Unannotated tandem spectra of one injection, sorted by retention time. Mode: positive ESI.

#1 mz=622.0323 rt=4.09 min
177.0569: 6 / 228.9109: 6 / 247.9416: 6 / 271.9729: 7 / 288.9375: 6 / 315.9434: 4 / 333.9544: 6 / 346.9597: 5 / 351.9604: 5 / 354.9556: 5 / 361.9235: 5 / 365.9995: 4 / 391.9821: 12 / 415.8888: 4 / 433.0933: 4 / 447.0461: 5 / 452.0835: 5 / 457.9774: 6 / 465.0172: 6 / 469.1432: 12 / 469.9307: 5 / 470.9510: 6 / 475.9917: 4 / 478.0705: 8 / 540.0095: 10 / 558.0027: 6 / 571.0248: 9 / 571.7175: 6 / 576.2516: 6 / 582.0176: 7 / 586.3069: 7 / 591.8902: 6 / 600.2816: 7 / 602.0435: 6 / 618.1938: 4 / 622.0280: 100

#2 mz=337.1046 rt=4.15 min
105.0341: 5 / 135.0799: 4 / 145.0229: 5 / 168.0106: 8 / 177.0074: 6 / 183.9629: 4 / 199.1246: 6 / 201.0554: 7 / 202.9865: 4 / 203.0023: 8 / 240.1110: 7 / 242.0083: 4 / 279.1255: 4 / 285.0974: 7 / 289.8408: 5 / 291.1209: 4 / 295.1566: 7 / 307.1468: 6 / 311.3890: 4 / 315.0181: 5 / 321.3736: 4 / 334.9554: 5 / 337.1048: 100

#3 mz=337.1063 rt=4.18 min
99.0398: 5 / 124.0411: 7 / 149.0656: 9 / 174.8759: 9 / 175.0768: 9 / 177.0516: 6 / 203.0161: 7 / 209.1298: 11 / 215.1187: 15 / 222.1125: 8 / 245.1522: 9 / 248.9956: 11 / 252.9771: 4 / 258.0774: 9 / 261.0295: 9 / 266.9953: 7 / 277.2187: 7 / 294.8636: 8 / 308.8740: 6 / 312.0118: 6 / 313.0139: 7 / 317.3428: 7 / 319.1933: 8 / 320.8114: 5 / 323.0026: 5 / 326.0112: 10 / 333.9464: 7 / 337.1101: 100

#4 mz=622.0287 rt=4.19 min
116.0611: 6 / 129.0540: 7 / 191.0651: 7 / 207.2097: 7 / 232.9202: 6 / 243.9423: 7 / 246.9216: 6 / 271.9078: 7 / 274.9375: 5 / 278.8065: 12 / 285.9455: 8 / 333.9536: 5 / 349.9764: 18 / 351.9478: 11 / 379.8265: 5 / 380.9013: 8 / 385.0121: 10 / 393.9807: 10 / 406.1478: 11 / 506.0528: 7 / 526.9626: 13 / 540.0064: 14 / 544.7192: 7 / 552.9055: 7 / 571.1749: 10 / 593.5733: 7 / 619.3583: 8 / 622.0292: 100

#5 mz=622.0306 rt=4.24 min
147.1187: 7 / 149.9498: 8 / 184.9741: 9 / 213.0504: 7 / 229.0779: 6 / 229.8674: 8 / 232.9215: 11 / 245.9395: 6 / 266.9154: 11 / 269.9345: 6 / 270.9887: 4 / 391.9741: 8 / 393.9743: 6 / 398.1073: 7 / 442.9583: 6 / 475.9767: 5 / 480.8626: 5 / 482.3065: 5 / 486.8454: 7 / 501.0490: 8 / 540.0063: 11 / 554.2518: 8 / 555.0236: 8 / 561.0272: 10 / 577.0206: 6 / 622.0359: 100

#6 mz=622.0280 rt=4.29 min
225.9273: 9 / 241.0515: 8 / 243.1104: 10 / 245.9367: 10 / 246.8823: 8 / 248.9115: 8 / 262.8246: 10 / 263.0888: 9 / 269.9301: 15 / 306.9417: 9 / 333.0182: 9 / 337.1076: 8 / 346.7759: 7 / 382.0296: 9 / 405.8395: 6 / 413.9716: 10 / 415.9622: 7 / 501.1532: 15 / 518.8516: 13 / 539.9622: 12 / 540.0069: 9 / 549.2462: 13 / 558.0118: 6 / 568.1079: 9 / 622.0306: 100

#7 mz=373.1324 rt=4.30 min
124.0352: 3 / 124.0894: 3 / 149.1218: 2 / 152.9870: 3 / 163.0408: 2 / 177.0578: 5 / 185.0651: 2 / 200.9615: 3 / 221.0326: 3 / 236.0952: 4 / 266.0580: 2 / 276.9910: 2 / 285.0398: 2 / 287.0922: 2 / 299.0544: 2 / 312.0374: 3 / 313.0347: 2 / 315.0829: 6 / 325.1246: 6 / 328.0578: 2 / 330.0658: 2 / 330.1071: 3 / 331.9514: 3 / 334.8624: 3 / 343.0153: 4 / 343.0824: 33 / 347.1559: 3 / 351.1600: 4 / 358.0758: 2 / 358.1082: 4 / 359.1738: 2 / 360.0870: 2 / 366.9290: 2 / 367.2072: 3 / 371.2668: 2 / 373.1284: 100

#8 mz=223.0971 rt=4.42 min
101.9535: 10 / 103.0754: 10 / 105.0341: 9 / 121.9161: 6 / 138.1313: 9 / 141.9586: 8 / 149.0237: 6 / 154.0160: 10 / 159.9320: 9 / 161.0989: 8 / 163.1061: 6 / 163.9689: 7 / 164.9955: 11 / 166.9667: 11 / 172.9546: 7 / 173.0842: 15 / 173.9657: 9 / 183.0290: 6 / 195.0024: 6 / 201.0359: 14 / 202.1273: 11 / 204.8820: 9 / 208.9402: 12 / 209.0911: 11 / 209.9785: 9 / 210.9704: 8 / 213.9604: 8 / 221.0328: 6 / 223.0944: 100

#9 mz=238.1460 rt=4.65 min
87.0808: 3 / 105.0324: 3 / 139.0071: 3 / 140.0672: 4 / 145.0256: 3 / 147.0450: 2 / 150.1076: 3 / 155.0432: 3 / 158.0118: 3 / 167.9707: 3 / 175.0899: 4 / 176.0091: 3 / 177.0069: 3 / 178.1233: 34 / 179.0714: 3 / 183.9914: 5 / 201.0474: 3 / 202.0129: 2 / 204.0551: 4 / 210.9552: 3 / 218.0356: 3 / 225.9970: 4 / 226.9506: 3 / 227.9348: 4 / 233.0703: 3 / 238.1464: 100

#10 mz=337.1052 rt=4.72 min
149.0552: 11 / 173.0479: 14 / 177.0573: 16 / 209.1177: 13 / 213.8812: 17 / 223.0131: 11 / 251.0241: 15 / 274.0350: 10 / 275.9086: 13 / 279.0327: 13 / 290.7024: 14 / 303.0785: 10 / 303.9659: 11 / 306.8886: 8 / 313.1472: 12 / 316.0862: 10 / 316.2325: 11 / 316.9673: 12 / 322.0254: 8 / 324.1115: 10 / 326.6563: 10 / 334.1149: 10 / 337.1070: 100

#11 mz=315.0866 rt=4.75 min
105.0347: 5 / 127.1088: 4 / 136.0168: 6 / 136.9331: 3 / 147.0146: 4 / 147.0494: 3 / 148.9919: 5 / 149.0586: 10 / 151.1089: 3 / 177.0590: 6 / 181.1084: 3 / 197.1875: 4 / 203.9149: 3 / 214.0388: 5 / 227.0614: 4 / 229.0288: 6 / 244.9673: 3 / 254.0649: 5 / 257.9889: 4 / 269.1094: 4 / 270.9797: 5 / 275.1992: 4 / 275.9415: 3 / 281.0106: 5 / 282.0595: 13 / 283.0489: 4 / 285.0339: 4 / 285.9831: 3 / 293.1939: 4 / 294.0689: 4 / 295.2265: 3 / 299.0530: 3 / 299.1090: 4 / 302.0777: 5 / 311.1234: 4 / 315.0889: 100

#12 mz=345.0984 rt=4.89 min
118.0478: 1 / 148.0505: 3 / 162.0676: 1 / 171.0639: 1 / 179.1511: 1 / 181.0061: 1 / 182.0152: 1 / 182.1326: 1 / 183.0468: 1 / 185.0649: 1 / 187.0270: 1 / 217.9883: 1 / 223.0408: 1 / 241.0435: 3 / 245.9971: 1 / 269.0423: 2 / 273.1935: 2 / 278.9373: 1 / 280.9942: 1 / 282.3066: 1 / 284.0672: 7 / 285.0763: 3 / 286.9508: 1 / 287.0680: 1 / 299.0130: 1 / 301.9229: 1 / 312.0630: 3 / 313.0702: 10 / 313.1056: 1 / 314.0759: 4 / 329.0590: 1 / 330.0718: 8 / 331.2478: 2 / 332.1207: 2 / 343.1185: 50 / 345.0995: 100

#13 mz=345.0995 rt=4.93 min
123.1144: 5 / 148.0475: 4 / 199.0655: 5 / 223.9578: 5 / 232.0390: 5 / 237.9065: 5 / 243.1220: 5 / 244.9783: 4 / 262.9664: 4 / 267.9825: 8 / 285.2707: 6 / 305.0926: 4 / 307.0925: 6 / 312.9008: 7 / 313.0694: 10 / 315.1273: 4 / 316.8396: 5 / 316.9465: 5 / 316.9854: 7 / 317.1490: 5 / 324.2072: 7 / 325.1419: 5 / 325.1806: 5 / 326.0271: 5 / 327.1005: 7 / 329.0957: 4 / 330.0780: 7 / 331.2827: 4 / 343.0259: 5 / 343.1187: 14 / 345.0996: 100

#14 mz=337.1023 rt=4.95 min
125.0604: 10 / 132.9970: 8 / 143.1030: 9 / 172.9500: 7 / 177.0121: 12 / 177.0568: 8 / 180.9956: 6 / 184.1397: 5 / 193.1189: 9 / 205.0981: 10 / 211.0452: 6 / 238.0371: 7 / 250.0561: 6 / 250.9610: 6 / 275.1992: 8 / 278.9971: 10 / 288.8915: 8 / 294.9109: 5 / 321.0051: 5 / 335.1214: 7 / 337.1055: 100

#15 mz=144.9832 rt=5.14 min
98.9861: 8 / 102.0491: 4 / 103.9560: 7 / 121.9664: 100 / 122.0642: 9 / 127.1130: 5 / 131.9617: 20 / 144.9844: 57

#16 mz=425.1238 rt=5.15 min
202.9545: 10 / 231.0807: 14 / 280.0012: 7 / 314.9891: 5 / 319.1067: 6 / 359.2235: 11 / 379.0415: 8 / 395.0739: 61 / 410.0939: 21 / 425.1271: 100

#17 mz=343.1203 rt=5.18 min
131.0325: 1 / 153.0168: 2 / 153.0541: 1 / 157.0537: 1 / 166.9850: 1 / 169.0355: 1 / 181.0178: 2 / 195.0286: 1 / 253.0726: 1 / 261.8478: 2 / 265.9568: 1 / 277.0454: 1 / 279.9170: 1 / 279.9577: 1 / 282.0893: 3 / 284.0677: 3 / 285.0950: 2 / 297.0836: 4 / 297.1896: 1 / 299.0961: 12 / 306.9465: 1 / 309.0815: 2 / 309.1235: 2 / 310.0838: 2 / 311.0539: 1 / 311.0905: 2 / 312.1109: 1 / 313.0732: 20 / 314.0679: 3 / 316.0924: 1 / 327.0924: 6 / 327.2244: 1 / 328.1006: 6 / 329.0955: 1 / 330.1059: 1 / 343.1203: 100

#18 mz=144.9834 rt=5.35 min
84.9609: 5 / 98.9824: 5 / 100.8936: 5 / 118.9392: 5 / 121.9673: 100 / 122.9725: 6 / 123.9609: 10 / 125.9574: 5 / 131.9628: 30 / 144.9845: 72

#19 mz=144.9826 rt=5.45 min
84.9594: 8 / 105.9533: 5 / 121.9658: 100 / 122.0208: 5 / 123.9725: 7 / 131.9630: 42 / 133.0769: 9 / 144.9795: 56

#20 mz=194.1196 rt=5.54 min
107.9591: 13 / 113.9621: 9 / 116.9602: 6 / 121.9641: 6 / 125.9902: 5 / 131.0357: 9 / 131.9208: 5 / 135.0430: 8 / 141.9576: 6 / 151.0521: 10 / 151.9533: 24 / 152.0765: 9 / 152.9539: 5 / 153.9517: 11 / 157.9385: 5 / 157.9974: 5 / 158.0180: 7 / 159.9682: 5 / 161.2008: 8 / 166.0843: 5 / 167.9733: 9 / 170.9628: 6 / 171.9607: 13 / 176.0233: 5 / 176.0738: 7 / 179.0075: 7 / 179.0208: 7 / 179.0906: 11 / 180.0950: 5 / 183.9590: 7 / 188.9619: 5 / 194.1177: 100

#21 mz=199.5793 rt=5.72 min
105.0339: 10 / 112.9576: 8 / 139.9721: 7 / 141.9556: 7 / 143.0315: 13 / 144.0456: 17 / 153.0498: 9 / 155.0310: 8 / 157.0574: 9 / 158.0297: 8 / 158.9622: 7 / 159.9670: 12 / 159.9897: 10 / 162.0571: 9 / 165.0524: 7 / 170.0571: 10 / 171.0051: 8 / 172.0111: 9 / 173.1152: 7 / 174.0557: 100 / 174.9784: 12 / 179.0293: 9 / 183.0606: 9 / 184.0924: 9 / 186.0733: 9 / 188.0713: 19 / 188.9836: 9 / 189.0699: 15 / 190.9038: 7 / 194.0741: 8

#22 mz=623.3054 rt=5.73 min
138.0565: 7 / 165.0642: 6 / 212.9183: 7 / 226.9143: 7 / 228.8415: 10 / 228.9090: 5 / 254.9353: 7 / 270.9171: 6 / 271.9857: 11 / 312.8547: 7 / 312.9638: 9 / 315.0117: 6 / 323.1455: 100 / 324.1518: 30 / 336.9492: 5 / 369.9684: 6 / 371.9065: 7 / 393.9728: 13 / 442.2566: 6 / 457.9866: 6 / 477.9869: 15 / 492.0353: 14 / 505.9145: 13 / 513.0012: 7 / 524.8573: 8 / 530.9151: 9 / 535.9737: 7 / 540.0032: 9 / 544.0067: 8 / 558.0282: 12 / 568.9472: 12 / 577.0268: 5 / 584.5094: 9 / 617.3912: 9 / 621.4151: 8 / 621.5909: 7

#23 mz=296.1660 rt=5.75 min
90.9766: 5 / 95.0467: 6 / 105.0325: 2 / 105.0598: 6 / 112.9851: 4 / 131.0517: 49 / 132.0541: 7 / 134.1071: 6 / 135.0810: 30 / 139.9234: 2 / 143.0018: 5 / 149.9410: 4 / 158.0907: 3 / 159.0073: 4 / 165.0475: 5 / 166.1238: 34 / 175.9951: 4 / 207.1208: 5 / 218.8723: 2 / 221.0882: 6 / 238.9849: 4 / 243.0746: 3 / 265.0136: 6 / 267.1292: 3 / 270.8726: 3 / 278.2771: 3 / 281.1287: 6 / 287.9026: 3 / 296.1667: 100

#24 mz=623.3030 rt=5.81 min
181.9863: 2 / 206.8925: 2 / 209.0794: 2 / 212.9538: 2 / 217.9767: 2 / 229.9121: 2 / 237.0244: 2 / 238.8973: 2 / 248.9943: 2 / 269.9423: 3 / 274.0372: 2 / 274.9437: 2 / 287.9507: 2 / 313.2271: 2 / 323.1472: 100 / 323.1949: 2 / 324.1503: 16 / 325.1615: 2 / 360.1168: 2 / 373.9612: 2 / 393.9775: 2 / 415.9668: 2 / 419.7874: 2 / 420.2047: 2 / 430.9301: 3 / 451.3404: 2 / 453.1572: 2 / 455.9912: 3 / 521.2668: 2 / 531.1450: 2 / 539.9985: 3 / 560.0687: 2 / 561.4290: 2 / 561.8152: 2 / 578.9098: 2 / 619.7510: 2

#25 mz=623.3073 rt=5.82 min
145.1035: 2 / 212.0377: 2 / 232.9286: 3 / 237.0736: 2 / 238.8667: 2 / 245.9319: 3 / 247.9502: 2 / 254.9229: 1 / 290.0130: 2 / 294.8983: 2 / 310.9873: 1 / 317.7631: 1 / 322.9339: 2 / 323.0778: 1 / 323.1469: 100 / 323.2313: 2 / 324.1531: 15 / 331.9569: 2 / 342.9809: 2 / 363.0881: 2 / 363.1740: 2 / 397.1024: 2 / 414.0245: 2 / 427.1382: 1 / 455.9920: 1 / 468.0825: 2 / 475.9839: 1 / 505.9236: 3 / 519.0181: 2 / 519.8625: 1 / 527.8859: 2 / 547.2375: 2 / 575.0558: 1 / 575.9515: 1 / 579.1099: 1 / 621.4210: 1

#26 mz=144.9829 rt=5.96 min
84.9631: 10 / 102.8891: 4 / 103.9538: 2 / 104.0095: 5 / 121.9657: 100 / 123.9660: 14 / 131.9623: 23 / 133.9582: 4 / 144.9798: 58

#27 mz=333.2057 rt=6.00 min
111.0785: 9 / 149.0625: 35 / 150.0629: 13 / 151.0776: 13 / 181.1203: 10 / 194.0777: 11 / 204.0909: 7 / 210.8162: 9 / 242.0641: 18 / 255.1066: 5 / 258.9557: 9 / 259.9959: 4 / 266.9959: 12 / 274.0644: 7 / 274.1019: 7 / 281.1084: 7 / 284.7263: 4 / 286.0980: 7 / 293.1674: 13 / 305.1086: 10 / 323.1473: 9 / 327.8875: 7 / 331.1867: 13 / 333.2055: 100

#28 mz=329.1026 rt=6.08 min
181.0857: 12 / 184.0900: 6 / 225.0566: 6 / 238.9785: 11 / 267.0015: 10 / 268.0759: 17 / 284.0628: 8 / 296.0675: 9 / 300.8976: 6 / 314.0811: 27 / 327.1256: 5 / 329.1050: 100

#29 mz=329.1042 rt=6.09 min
132.9540: 9 / 133.0667: 5 / 158.0646: 6 / 182.0251: 8 / 198.0567: 10 / 211.9782: 9 / 235.8913: 7 / 238.0602: 9 / 240.0833: 10 / 241.0795: 8 / 268.0742: 20 / 268.9663: 9 / 269.0798: 6 / 296.0796: 29 / 300.0558: 6 / 312.9828: 8 / 313.0702: 18 / 314.0871: 8 / 329.1084: 100

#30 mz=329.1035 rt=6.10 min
109.0663: 6 / 133.0625: 7 / 138.9989: 5 / 143.9996: 9 / 151.0068: 5 / 183.0783: 10 / 207.0530: 11 / 223.0424: 13 / 243.0224: 6 / 268.0746: 14 / 270.0698: 10 / 282.8799: 6 / 285.0573: 8 / 285.9541: 6 / 286.0625: 5 / 296.0692: 52 / 311.0866: 8 / 313.0681: 14 / 314.0877: 17 / 315.0786: 7 / 329.1046: 100

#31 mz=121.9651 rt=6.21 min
113.9563: 4 / 121.9667: 100

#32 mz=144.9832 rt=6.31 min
102.8890: 2 / 121.9666: 100 / 122.9682: 4 / 123.9655: 20 / 131.9635: 33 / 133.9733: 3 / 144.9808: 64

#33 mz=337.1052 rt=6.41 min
105.9604: 5 / 133.0538: 4 / 192.9531: 4 / 193.1029: 4 / 199.1354: 4 / 219.0484: 5 / 269.0252: 4 / 269.2599: 7 / 295.1974: 5 / 298.9637: 4 / 303.8607: 4 / 312.0250: 4 / 313.1183: 6 / 314.0139: 5 / 315.9426: 5 / 316.9129: 4 / 322.8791: 4 / 331.8055: 3 / 335.0395: 4 / 335.1439: 3 / 337.1053: 100

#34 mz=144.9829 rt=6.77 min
121.9673: 100 / 122.9588: 2 / 123.9616: 4 / 131.9381: 4 / 131.9621: 24 / 133.9565: 4 / 144.9830: 54

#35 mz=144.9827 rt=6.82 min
121.9665: 100 / 122.0185: 2 / 123.9613: 16 / 131.9614: 42 / 132.9522: 2 / 133.9599: 14 / 144.9837: 73

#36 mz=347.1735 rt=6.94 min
156.0413: 13 / 217.0350: 6 / 221.0378: 9 / 245.8694: 6 / 260.8660: 10 / 261.0177: 10 / 264.8506: 11 / 266.1414: 11 / 302.8653: 8 / 318.8985: 8 / 323.0545: 6 / 326.8355: 6 / 347.1765: 100

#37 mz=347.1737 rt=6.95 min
121.1051: 3 / 131.0018: 3 / 133.0005: 3 / 147.0301: 5 / 149.0088: 2 / 156.0360: 11 / 163.0178: 3 / 164.9822: 4 / 165.9608: 2 / 191.0192: 5 / 200.0411: 3 / 204.0230: 3 / 219.0500: 3 / 228.0599: 4 / 231.0148: 3 / 233.0219: 4 / 237.0655: 3 / 255.9932: 2 / 261.0269: 5 / 261.1462: 6 / 266.1481: 3 / 270.1253: 3 / 275.1500: 6 / 282.0489: 3 / 283.1052: 3 / 293.0534: 5 / 294.0563: 3 / 294.1447: 3 / 298.8901: 2 / 312.0883: 2 / 314.0764: 2 / 324.0091: 3 / 325.1480: 2 / 325.8798: 3 / 339.1720: 4 / 347.1746: 100

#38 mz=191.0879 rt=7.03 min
105.0346: 8 / 105.9626: 78 / 107.9645: 14 / 109.9574: 11 / 118.9086: 15 / 121.9660: 7 / 128.9883: 9 / 144.9841: 5 / 148.9536: 5 / 149.9530: 68 / 151.9568: 14 / 152.0648: 9 / 158.0116: 7 / 159.0286: 11 / 162.0080: 4 / 167.9671: 58 / 172.9768: 7 / 179.0731: 11 / 180.9949: 8 / 181.9859: 11 / 182.9763: 9 / 189.0703: 21 / 191.0862: 100

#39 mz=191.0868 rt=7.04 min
97.0993: 12 / 105.9645: 21 / 107.9554: 9 / 115.0096: 14 / 123.0382: 9 / 123.9636: 10 / 126.9374: 10 / 131.9613: 8 / 133.0671: 12 / 139.0093: 10 / 144.9869: 10 / 149.9558: 100 / 150.0672: 9 / 150.9546: 7 / 151.9497: 21 / 155.9774: 10 / 161.0384: 11 / 167.9644: 69 / 168.9247: 13 / 169.9364: 7 / 169.9550: 5 / 173.9917: 16 / 177.0167: 8 / 185.9769: 7

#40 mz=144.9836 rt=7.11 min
86.0402: 2 / 114.1287: 3 / 121.9668: 100 / 122.9687: 2 / 123.9648: 14 / 131.9622: 35 / 133.9633: 4 / 144.9852: 53

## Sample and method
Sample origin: Citrus sinensis
MS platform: maXis 4G
Study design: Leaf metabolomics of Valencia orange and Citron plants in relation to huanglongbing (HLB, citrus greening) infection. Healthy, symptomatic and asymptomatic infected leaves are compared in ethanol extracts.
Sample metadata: strain: Valencia orange; material: leaf; extract: ethanol
Study: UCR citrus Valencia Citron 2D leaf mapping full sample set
